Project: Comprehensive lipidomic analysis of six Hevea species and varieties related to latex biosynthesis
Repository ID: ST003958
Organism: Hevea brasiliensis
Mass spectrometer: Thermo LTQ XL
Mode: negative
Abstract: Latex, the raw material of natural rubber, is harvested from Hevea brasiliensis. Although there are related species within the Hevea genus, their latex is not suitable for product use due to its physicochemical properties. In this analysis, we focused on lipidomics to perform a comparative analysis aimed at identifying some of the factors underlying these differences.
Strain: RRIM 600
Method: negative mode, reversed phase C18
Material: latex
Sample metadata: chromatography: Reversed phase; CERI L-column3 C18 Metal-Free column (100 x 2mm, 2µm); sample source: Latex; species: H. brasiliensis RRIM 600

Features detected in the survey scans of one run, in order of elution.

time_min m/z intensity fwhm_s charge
32.26 249.1 1.2e4 6 -
32.35 250.1 3.1e3 32 -
32.42 242.9 3.1e3 33 -
32.43 233.2 7.7e3 36 -
32.46 1122.3 2.8e3 53 -
32.59 249.1 1.4e4 6 -
32.59 1262.7 2.3e3 15 -
32.67 425.1 2.3e3 7 -
32.68 249.1 1.6e4 40 -
32.74 1146.0 2.7e3 28 -
32.75 214.9 3.2e3 7 -
32.76 304.9 1.0e4 76 -
32.84 233.1 5.2e3 5 -
32.92 250.1 2.5e3 19 -
33.01 434.9 3.7e3 55 -
33.01 321.9 2.0e3 8 -
33.06 543.1 7.3e3 60 -
33.13 233.2 5.7e3 20 -
33.14 1146.0 2.4e3 30 -
33.20 438.7 1.5e3 7 -
33.21 321.9 2.8e3 12 -
33.21 250.1 2.0e3 9 -
33.22 214.9 2.9e3 8 -
33.28 1122.3 3.5e3 25 -
33.53 880.4 2.7e3 15 -
33.72 543.1 7.8e3 47 -
33.73 249.1 1.4e4 24 -
33.82 250.2 2.7e3 6 -
33.94 1190.6 1.8e3 12 -
34.00 641.1 1.1e4 111 -
34.05 543.1 5.7e3 7 -
34.05 1106.1 3.3e3 415 -
34.18 249.1 1.3e4 15 -
34.18 880.4 2.2e3 24 -
34.21 210.9 2.9e3 17 -
34.23 1262.7 2.6e3 33 -
34.27 543.1 6.9e3 17 -
34.28 233.2 6.4e3 61 -
34.34 250.2 2.5e3 3 -
34.35 1146.0 2.6e3 73 -
34.36 641.1 1.1e4 41 -
34.44 211.0 2.8e3 8 -
34.48 543.1 6.6e3 27 -
34.56 210.9 3.0e3 18 -
34.59 880.4 2.2e3 9 -
34.73 214.9 2.3e3 20 -
